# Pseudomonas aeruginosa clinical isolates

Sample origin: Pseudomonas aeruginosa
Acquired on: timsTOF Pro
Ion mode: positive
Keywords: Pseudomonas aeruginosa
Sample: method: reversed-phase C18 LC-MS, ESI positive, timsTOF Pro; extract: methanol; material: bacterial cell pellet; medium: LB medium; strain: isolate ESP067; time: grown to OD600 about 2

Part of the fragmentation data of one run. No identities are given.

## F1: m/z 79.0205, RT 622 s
mzs = [45.9863,46.9950,48.9730,60.9741,61.0098,62.0184,62.9895,63.9973,79.0210];
intensities = [2,5,5,2,14,7,3,100,43];

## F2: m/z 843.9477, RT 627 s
mzs = [70.0644,86.0953,101.0696,183.1509,183.1648,211.1417,215.1393,217.1344,225.1293,244.1314,245.1110,336.0841,469.3915,513.7479,515.8072,594.7884,634.6093,640.0244,694.7957,723.3887,728.3499,843.9466];
intensities = [51,45,18,35,26,23,18,30,20,28,77,19,21,17,18,18,19,18,18,21,18,100];

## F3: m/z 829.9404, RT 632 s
mzs = [70.0641,74.0587,110.0715,183.1481,197.1248,201.1226,211.1453,215.1361,244.1301,245.1316,328.0365,350.1509,435.2355,485.2722,577.3178,605.2753,698.8794,699.3774,767.3581,772.8978,828.3937,829.9426];
intensities = [66,17,14,32,11,21,12,14,21,20,12,16,12,15,17,11,13,19,12,12,13,100];

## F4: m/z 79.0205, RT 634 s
mzs = [46.9941,48.9748,61.0111,62.0172,62.9888,63.9972,79.0214];
intensities = [15,5,6,11,15,100,50];

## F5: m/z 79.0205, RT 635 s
mzs = [46.9942,48.9736,61.0107,62.0183,63.9971,65.0004,79.0201];
intensities = [9,7,10,13,100,4,46];

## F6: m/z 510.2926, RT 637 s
mzs = [68.0483,69.0712,70.0643,71.0662,86.0993,87.0980,112.0771,112.1105,116.0695,120.0831,124.0743,129.0570,157.0975,183.1501,203.0912,221.0972,222.9724,235.1051,282.1431,283.0819,283.1485,366.1479];
intensities = [3,7,100,3,3,3,4,3,12,4,3,3,5,5,3,4,3,3,27,3,5,4];

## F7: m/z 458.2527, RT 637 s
mzs = [69.0700,70.0643,72.0806,86.0957,91.0539,98.0973,110.0707,117.0574,120.0798,127.0871,136.0773,162.0909,196.0704,217.1310,229.1550,244.1271,245.1305,261.1633,289.1559,290.1594,386.2066,417.2267];
intensities = [3,100,3,6,3,8,5,3,6,3,6,16,3,3,27,4,6,3,7,5,5,3];

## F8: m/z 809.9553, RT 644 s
mzs = [70.0643,72.0800,86.0958,126.0556,183.1127,195.1128,197.1277,200.1390,228.1348,263.1388,264.1429,308.1953,360.1919,361.1953,459.2637,460.2604,630.3715,630.8721,638.3483,678.8932,679.3947,809.9551];
intensities = [31,8,7,3,3,6,7,11,5,33,7,4,100,16,7,4,3,5,4,4,5,4];

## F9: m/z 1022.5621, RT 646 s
mzs = [72.0811,126.0564,173.1276,197.1291,226.1175,263.1375,340.1604,360.1920,361.1950,362.1988,441.2523,453.2457,454.2496,528.2827,537.3024,620.3358,635.3470,638.3510,653.3599,834.4673,842.9720,1022.5723];
intensities = [6,7,6,6,11,50,13,100,24,8,7,7,9,8,11,7,8,10,21,7,8,19];

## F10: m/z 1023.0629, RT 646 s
mzs = [70.0644,72.0791,167.1221,173.1277,197.1272,226.1194,229.1547,263.1379,264.1396,297.1540,312.1623,340.1620,360.1916,361.1943,453.2436,594.3265,635.3483,638.3492,639.3527,653.3550,654.3649,1023.0611];
intensities = [24,6,6,6,6,13,8,32,7,6,6,24,100,34,8,6,6,11,6,38,12,46];

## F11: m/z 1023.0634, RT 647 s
mzs = [70.0647,126.0615,195.1118,196.1143,197.1275,226.1172,263.1388,264.1424,340.1616,360.1909,361.1956,391.2326,408.2213,541.2952,638.3569,639.3434,653.3560,654.3633,907.5389,933.5317,1014.0672,1023.0615];
intensities = [17,6,9,7,10,16,44,7,16,100,28,9,6,6,7,7,34,10,6,9,8,55];

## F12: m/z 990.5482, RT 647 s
mzs = [70.0645,86.0956,138.0539,150.0746,188.0682,212.1036,217.1324,301.1504,326.2063,334.1709,347.2041,382.1738,389.2505,446.2724,481.2386,573.3379,589.3254,629.3538,825.2541,946.5206,947.5280,990.5480];
intensities = [62,19,8,9,8,8,12,7,7,13,40,17,26,69,15,10,9,8,8,10,11,100];

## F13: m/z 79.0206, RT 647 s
mzs = [46.9938,48.9733,61.0099,62.0186,62.9893,63.9970,64.9749,79.0205];
intensities = [4,7,13,5,12,100,2,40];

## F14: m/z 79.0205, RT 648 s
mzs = [46.9946,48.9737,60.9809,61.0100,62.0181,62.9901,63.9972,79.0208];
intensities = [8,6,3,20,6,7,100,49];

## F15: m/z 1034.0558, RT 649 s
mzs = [70.0649,159.0906,230.1126,262.1011,263.1378,264.1427,328.1944,340.1639,341.1693,357.1902,358.1898,360.1926,453.2395,540.2811,557.2846,583.3206,641.8501,642.3613,655.3405,767.0535,1026.5291,1034.0540];
intensities = [22,10,14,9,21,14,10,25,15,23,10,15,9,15,13,10,9,9,9,12,15,100];

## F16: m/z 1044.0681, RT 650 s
mzs = [70.0636,101.0724,126.0538,228.1361,245.1131,245.1275,308.1948,409.2458,455.2650,555.3275,583.3229,584.3344,638.3485,827.4193,828.4270,829.4390,834.4582,865.4644,922.0149,1022.5325,1023.0367,1044.0707];
intensities = [39,9,11,15,100,27,10,18,13,9,22,15,18,37,33,13,14,10,26,9,12,52];

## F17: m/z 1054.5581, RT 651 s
mzs = [70.0641,86.0968,98.0592,200.1418,228.1330,245.1133,308.1980,355.1591,583.3250,819.9524,827.4091,828.4263,829.4212,849.4025,932.4884,940.9937,941.5021,942.0061,1033.5884,1044.5663,1045.0822,1054.5555];
intensities = [15,16,12,27,12,63,24,11,12,13,13,17,14,21,11,14,18,17,12,46,12,100];

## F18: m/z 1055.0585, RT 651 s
mzs = [70.0643,84.0430,86.0956,200.1392,228.1338,245.1126,245.1308,308.1976,312.1913,325.1845,360.1866,409.2405,537.2971,583.3188,638.3495,819.9476,827.4235,849.4117,940.9995,941.5023,1045.0754,1055.0592];
intensities = [14,5,4,9,12,37,5,13,5,6,5,5,5,9,4,5,8,5,15,10,11,100];

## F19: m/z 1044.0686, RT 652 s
mzs = [70.0641,148.0600,181.0964,200.1394,245.1131,246.1154,342.1812,355.1594,373.1754,455.2646,583.3225,638.3464,827.4205,828.4216,829.4255,865.4664,921.5172,922.0211,933.5256,1032.5950,1033.5957,1044.0684];
intensities = [16,6,6,9,95,11,9,8,5,8,20,13,49,19,6,5,7,9,11,6,6,100];

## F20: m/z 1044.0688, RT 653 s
mzs = [70.0642,200.1400,228.1337,245.1132,246.1167,342.1810,355.1613,373.1695,427.2687,455.2646,472.2908,583.3226,584.3267,638.3536,827.4207,828.4236,921.5189,922.0230,933.5266,934.5297,1032.5946,1044.0686];
intensities = [6,5,5,93,8,6,4,4,4,8,4,13,5,7,29,11,4,6,4,4,5,100];

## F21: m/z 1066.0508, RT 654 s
mzs = [70.0640,86.0937,200.1436,211.1406,326.2077,376.1960,735.9012,827.4309,828.4168,929.5036,951.9786,952.4825,998.3195,1001.0168,1002.0406,1043.5447,1044.0273,1044.5403,1045.0360,1055.0627,1057.6547,1066.0503];
intensities = [5,4,6,4,4,4,4,5,4,4,5,5,4,7,6,5,8,4,5,4,4,100];

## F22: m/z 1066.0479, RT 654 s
mzs = [131.0527,228.1337,308.1956,425.1487,647.3411,649.3048,732.2788,764.9066,827.4343,849.3963,861.0876,924.1116,992.3428,1001.0319,1001.5428,1042.5765,1043.9589,1044.0365,1044.5260,1045.5242,1058.0491,1066.0518];
intensities = [4,3,4,3,4,3,3,3,3,3,4,3,3,4,3,3,5,5,3,3,3,100];

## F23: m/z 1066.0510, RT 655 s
mzs = [86.0993,110.0739,244.1284,250.1158,395.2318,827.4222,831.2393,832.2998,850.3696,867.9627,957.5038,1002.0439,1023.4874,1037.1248,1043.5282,1044.0264,1044.0516,1044.5276,1045.5425,1057.0734,1061.8289,1066.0491];
intensities = [4,4,6,4,4,5,4,4,4,5,6,6,4,4,5,8,5,5,6,4,5,100];

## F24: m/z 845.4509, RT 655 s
mzs = [70.0649,72.0791,86.0974,173.1299,183.1501,197.1262,198.1232,217.0836,217.1310,226.1219,245.1140,246.1183,294.1812,312.1674,340.1600,455.2698,583.3210,611.8516,638.3482,653.3587,779.4104,839.4553];
intensities = [73,18,26,19,13,13,10,10,10,16,100,17,10,12,12,12,12,10,11,13,12,10];

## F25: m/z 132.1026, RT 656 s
mzs = [69.0683,80.9925,86.0958,87.9015,89.0811,115.0535,118.9814,132.1009];
intensities = [12,12,100,4,5,7,7,7];

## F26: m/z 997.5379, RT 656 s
mzs = [70.0647,127.0593,148.0601,183.1496,195.1132,217.1325,245.1130,246.1189,309.1991,342.1816,478.2680,583.3209,660.6389,698.3868,798.8668,827.4355,865.5070,875.2077,881.4208,987.5516,988.0499,997.5357];
intensities = [12,8,11,10,8,15,26,13,8,11,8,8,8,10,8,8,11,9,8,26,11,100];

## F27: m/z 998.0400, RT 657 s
mzs = [70.0655,71.0686,84.1112,110.0743,167.1172,181.1000,183.1504,184.1517,196.1167,230.1144,245.1137,258.1224,355.1627,356.1471,360.1956,620.3409,805.4494,828.4235,941.0034,945.5842,988.0552,998.0399];
intensities = [17,10,6,7,10,9,16,6,6,7,12,6,14,9,6,7,7,8,8,6,10,100];

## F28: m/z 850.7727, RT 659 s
mzs = [70.0642,120.0800,148.0612,183.1483,198.1223,226.1183,229.1570,245.1119,340.1626,453.2475,749.9232,750.4220,783.7360,784.0717,784.4072,785.7430,786.0790,786.4137,842.9789,845.1190,845.4556,850.7722];
intensities = [100,21,21,30,19,36,27,87,23,20,20,37,43,71,43,53,19,22,34,27,28,36];

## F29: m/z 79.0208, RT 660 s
mzs = [46.9935,48.9736,61.0095,62.0181,62.9889,63.9968,64.9990,65.4775,79.0207];
intensities = [16,5,18,17,10,100,6,5,49];

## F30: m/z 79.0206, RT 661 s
mzs = [46.9938,48.9739,61.0108,62.0173,62.9893,63.9972,79.0221];
intensities = [16,10,14,9,2,100,19];

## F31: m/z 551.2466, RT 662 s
mzs = [70.0643,82.0643,86.0973,116.0714,160.0534,186.1259,227.1188,229.1560,251.1351,253.1355,265.0873,323.1025,376.1584,378.1902,420.1568,438.1651,439.1669,505.2404,533.2361,534.2399,535.2460,551.2473];
intensities = [34,3,5,4,3,4,4,4,20,3,3,6,5,4,11,15,5,4,52,18,4,100];

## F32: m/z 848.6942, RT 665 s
mzs = [70.0659,85.0483,86.0958,113.1155,120.0818,126.0555,155.0840,201.0658,217.1322,229.1552,244.1271,326.2033,504.6668,607.6173,682.3849,784.4023,820.5328,825.4332,845.3954,846.2796,846.9686,848.6912];
intensities = [24,17,31,14,27,17,18,15,18,27,16,18,15,20,16,17,16,16,23,18,18,100];

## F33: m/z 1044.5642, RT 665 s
mzs = [70.0643,144.0294,209.0908,245.1132,246.1188,342.1807,343.1858,410.2501,455.2665,472.2922,537.2947,583.3206,638.3539,716.2736,777.7728,827.4199,828.4316,849.4155,866.4502,1031.1379,1039.1713,1044.5574];
intensities = [35,17,15,100,23,29,20,15,31,14,14,37,18,14,15,59,21,15,19,19,16,81];

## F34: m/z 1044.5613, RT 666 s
mzs = [70.0643,72.0793,84.0432,86.0950,101.0703,185.1275,245.1124,296.1944,355.1638,427.2697,516.8049,583.3246,584.3216,620.3387,711.3417,827.4218,828.4326,829.4280,834.4495,868.5107,1033.5968,1044.5682];
intensities = [45,13,14,19,17,13,100,20,18,18,20,38,15,15,13,30,15,14,13,15,24,35];

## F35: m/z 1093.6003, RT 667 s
mzs = [70.0663,199.1064,227.1004,229.1155,245.1143,308.1964,325.2242,344.1825,345.1826,409.2421,455.2654,472.2919,537.3045,583.3257,638.3486,834.4644,926.4875,927.4878,933.5360,1032.6035,1033.5919,1093.6035];
intensities = [20,55,24,20,21,27,27,77,28,24,31,27,24,44,39,26,100,54,18,29,27,98];

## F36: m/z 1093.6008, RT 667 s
mzs = [70.0648,199.1079,208.1051,227.1025,229.1202,245.1151,247.1310,309.1984,344.1816,427.2712,455.2629,472.2399,583.3218,584.3265,638.3474,926.4830,927.4899,929.4936,933.5316,934.5298,1032.5901,1093.6027];
intensities = [10,10,10,21,8,12,9,8,47,13,13,8,25,11,13,31,22,10,9,8,15,100];

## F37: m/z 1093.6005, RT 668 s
mzs = [70.0636,86.0957,199.1074,200.1412,227.1033,308.1965,342.1804,344.1822,345.1853,391.2316,455.2655,537.3039,583.3235,638.3503,865.4650,926.4823,927.4893,928.4919,933.5224,1032.5896,1033.6064,1093.6011];
intensities = [14,12,8,8,22,11,6,39,9,8,13,8,20,11,6,43,33,11,8,9,7,100];

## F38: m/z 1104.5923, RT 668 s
mzs = [183.1127,200.1404,211.1441,229.1229,308.2007,344.1869,620.3317,818.9535,819.4445,926.4908,927.4882,948.4532,981.5297,990.5339,991.0298,991.5239,991.5424,992.0428,1032.5829,1094.5972,1095.1079,1104.5929];
intensities = [10,20,8,9,8,10,7,9,9,15,10,8,9,13,21,7,9,13,8,12,11,100];

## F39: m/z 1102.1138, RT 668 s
mzs = [70.0646,197.1301,200.1391,227.1026,228.1353,229.1172,245.1222,247.1300,344.1820,454.2328,583.3224,638.3441,926.4883,927.4902,990.5305,991.0302,1032.6005,1093.1017,1093.6089,1094.1057,1094.6018,1095.1023];
intensities = [26,17,29,38,22,28,18,19,100,18,20,21,56,21,54,25,18,82,78,43,25,32];

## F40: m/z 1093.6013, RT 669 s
mzs = [70.0646,199.1075,227.1035,228.1349,229.1167,247.1307,308.1978,342.1804,344.1824,345.1851,427.2704,454.2316,455.2678,472.2429,583.3223,638.3510,639.3533,926.4860,927.4878,933.5289,1032.5994,1093.6022];
intensities = [11,8,22,6,16,7,6,12,71,11,10,6,7,8,34,9,8,42,20,10,13,100];

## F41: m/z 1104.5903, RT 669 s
mzs = [86.0953,183.1475,195.1111,200.1405,227.1053,228.1321,344.1819,409.2432,537.3005,638.3475,804.9528,818.9575,926.4778,927.4788,948.4734,982.0192,990.5331,991.0339,991.5366,1094.6036,1095.1088,1104.5919];
intensities = [6,6,6,6,8,5,15,9,8,7,5,8,5,6,6,5,12,21,15,9,8,100];

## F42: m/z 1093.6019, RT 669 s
mzs = [70.0646,199.1073,227.1036,229.1184,308.1962,342.1819,344.1819,345.1859,454.2306,455.2673,472.2393,583.3219,584.3269,638.3506,834.4611,926.4864,927.4902,928.4922,933.5259,1032.5911,1033.5941,1093.6029];
intensities = [6,9,16,9,4,6,48,6,5,5,7,12,7,7,5,35,12,5,6,7,6,100];

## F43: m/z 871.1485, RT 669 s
mzs = [70.0641,86.0961,120.0816,169.1321,199.1080,226.1174,227.1030,243.1075,245.1279,294.1821,296.1974,340.1609,342.1799,344.1826,345.1859,453.2463,455.2640,519.2915,583.3237,584.3299,653.3572,843.4722];
intensities = [46,13,42,16,24,28,20,16,13,13,13,24,31,100,20,16,20,13,26,16,71,14];

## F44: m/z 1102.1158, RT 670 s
mzs = [70.0645,199.1076,200.1386,227.1021,245.1125,344.1830,455.2660,583.3259,584.3242,638.3475,639.3508,818.9462,926.4839,927.4896,990.5313,991.0373,1032.5988,1093.0978,1093.6029,1094.1057,1094.6053,1095.1030];
intensities = [21,41,25,32,15,63,33,22,14,34,14,19,57,25,18,24,21,58,100,66,32,22];

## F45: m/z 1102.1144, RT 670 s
mzs = [70.0647,199.1082,200.1391,227.1025,228.1346,308.1967,344.1814,409.2455,472.2398,583.3215,638.3508,926.4872,927.4849,928.4911,990.5303,991.0381,1032.5908,1033.5905,1093.0997,1093.6000,1094.1031,1094.6013];
intensities = [22,18,43,31,21,31,92,16,17,35,39,66,33,18,26,32,16,26,72,100,85,18];

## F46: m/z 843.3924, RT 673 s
mzs = [70.0636,83.0628,84.0830,86.0954,125.0679,155.0801,178.0677,227.1023,280.1432,359.2074,373.2208,393.1887,399.1834,414.2089,456.2195,472.7631,550.2862,603.3248,604.3243,605.3316,819.8956,843.3917];
intensities = [80,7,7,23,7,7,9,9,7,13,12,14,8,8,9,8,7,16,14,15,7,100];

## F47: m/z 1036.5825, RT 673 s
mzs = [70.0644,72.0798,98.0582,120.0796,167.1179,195.1144,197.1271,227.1034,229.1198,263.1389,326.1681,342.1816,344.1823,345.1834,455.2675,472.2398,583.3269,751.4296,926.4800,927.4880,978.5520,1036.5833];
intensities = [23,21,13,15,18,14,15,22,19,15,16,28,100,18,17,14,31,15,39,20,15,89];

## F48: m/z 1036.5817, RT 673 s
mzs = [70.0647,72.0798,211.1430,227.1036,229.1178,296.1973,344.1833,391.2356,409.2453,454.2265,455.2642,504.3189,519.2894,583.3241,584.3274,638.3462,751.4258,752.4386,926.4872,927.4915,1032.5936,1036.5851];
intensities = [70,39,46,25,39,23,84,19,36,21,27,21,22,62,28,30,58,20,68,55,22,100];

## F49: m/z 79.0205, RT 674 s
mzs = [46.9940,48.9736,61.0098,62.0174,62.9898,63.9968,64.9961,79.0207];
intensities = [7,3,21,9,7,100,2,52];

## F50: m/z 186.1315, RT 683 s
mzs = [59.0307,61.0099,62.0104,75.0246,79.0206,85.0453,89.0412,90.0334,92.0506,99.0630,101.0465,114.0922,115.0565,116.0489,123.1156,127.0943,128.0473,143.0732,144.0442,144.9186,145.1042,146.0561];
intensities = [7,100,7,9,8,4,13,4,4,11,4,4,5,10,4,9,4,3,5,4,4,5];

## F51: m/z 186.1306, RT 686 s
mzs = [56.9425,58.9934,59.0256,59.0304,61.0099,62.0090,68.0485,75.0246,76.0322,79.0208,89.0408,92.0486,99.0628,116.0496,117.0731,120.0468,127.0950,128.0965,144.0446,145.0396,145.1052,145.9285];
intensities = [2,3,2,3,100,3,3,6,2,3,3,3,19,3,2,2,8,4,3,3,7,2];

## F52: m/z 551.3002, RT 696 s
mzs = [70.0647,72.0784,84.0816,86.0957,129.9890,150.0899,155.0803,169.1427,189.0874,193.1342,217.0744,230.1152,245.1320,247.0780,257.1034,331.1391,377.1972,495.2547,530.2834,530.7759,535.1815,547.2635];
intensities = [100,8,7,14,8,8,7,10,7,7,8,16,7,7,6,7,7,19,14,8,7,9];

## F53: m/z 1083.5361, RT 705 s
mzs = [86.0959,155.0815,183.1505,212.1405,217.1328,233.1283,245.1252,252.1329,260.1114,337.2242,365.2206,447.2223,466.2249,476.2202,544.2744,581.3375,609.3360,691.3477,719.3356,948.8637,1056.5396,1083.5297];
intensities = [23,11,13,9,9,12,13,14,8,19,10,15,9,12,8,10,9,19,11,9,9,100];

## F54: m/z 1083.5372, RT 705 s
mzs = [110.0733,120.0828,129.1009,201.0878,218.1114,240.1725,252.1314,310.1357,312.1563,337.2230,365.2174,399.2040,475.2166,522.2807,581.3401,609.3374,719.3383,720.3416,813.3985,1055.5343,1056.5510,1083.5334];
intensities = [13,14,22,12,14,18,11,13,29,16,21,13,26,12,14,22,12,11,12,13,14,100];

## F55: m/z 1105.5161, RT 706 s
mzs = [70.0637,119.0512,129.0677,129.1010,157.0965,245.1142,359.2083,360.2014,403.1807,501.2522,525.2772,527.2914,560.2855,603.3223,656.3237,700.3389,725.0379,748.3965,769.3889,771.4045,1033.5304,1105.5178];
intensities = [49,10,10,9,10,10,23,17,11,13,10,17,9,14,11,10,10,10,10,19,16,100];

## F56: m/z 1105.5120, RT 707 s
mzs = [70.0648,102.0551,127.0897,186.0909,197.1378,199.1076,344.1801,359.2044,373.2185,485.2552,501.2450,525.2747,526.2237,528.2972,603.3272,771.4094,865.4427,866.4745,867.4532,903.1935,963.4469,1105.5135];
intensities = [35,12,13,11,11,13,24,17,22,11,13,15,12,13,18,15,18,12,20,12,11,100];

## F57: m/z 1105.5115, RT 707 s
mzs = [70.0641,72.0794,84.0799,131.0802,230.1126,302.1118,303.1430,355.1619,359.2012,377.2112,459.2159,501.2444,604.3298,746.3801,771.4144,865.4494,866.4556,880.4937,884.8961,940.9946,952.5444,1105.5125];
intensities = [42,17,16,17,24,17,24,16,25,16,22,25,20,19,18,28,21,17,19,17,16,100];

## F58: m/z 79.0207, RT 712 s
mzs = [46.9949,48.9744,61.0103,62.0173,62.9892,63.0220,63.9975,64.9736,65.4788,69.4854,77.0369,79.0206];
intensities = [5,3,18,7,4,3,100,2,3,4,2,47];

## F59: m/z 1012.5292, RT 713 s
mzs = [86.0961,102.0540,110.0755,120.0801,141.0670,177.1009,201.1407,204.1331,317.2214,342.1783,387.6838,399.2003,481.2341,629.8051,776.4231,815.7596,851.1001,906.5027,929.8281,985.7645,1000.5303,1009.7278];
intensities = [100,16,15,23,18,14,16,15,14,14,14,14,14,14,17,14,15,14,14,15,14,17];

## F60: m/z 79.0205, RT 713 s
mzs = [46.9948,60.4833,60.9722,61.0095,62.9875,63.9970,64.9764,65.4786,68.9815,79.0205];
intensities = [10,4,3,13,3,100,3,3,4,33];

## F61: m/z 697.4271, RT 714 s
mzs = [70.0643,98.0975,102.0745,110.0721,120.0817,128.0690,197.1633,211.0901,211.1474,225.1607,230.1170,231.9941,279.1665,378.2313,409.1692,417.2070,473.2762,474.2797,475.2835,500.1803,681.7411,690.2675];
intensities = [100,33,11,22,37,13,14,11,11,15,11,10,11,12,11,10,95,11,10,11,18,12];

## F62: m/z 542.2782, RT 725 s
mzs = [70.0644,72.0817,91.0550,120.0799,126.0555,136.0770,137.0774,141.1015,153.1346,155.0799,171.9909,183.1500,184.1518,186.0931,213.0852,221.0949,245.1324,261.1578,284.1581,438.2119,438.2446,466.2334];
intensities = [100,4,5,11,5,22,4,7,4,4,5,11,6,5,4,4,4,5,6,4,4,4];

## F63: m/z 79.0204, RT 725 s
mzs = [46.9942,47.9655,48.9732,60.4799,60.9756,61.0102,62.0181,62.9899,63.9971,64.9746,64.9994,77.0379,79.0208];
intensities = [4,2,4,4,3,27,12,4,100,2,3,4,56];
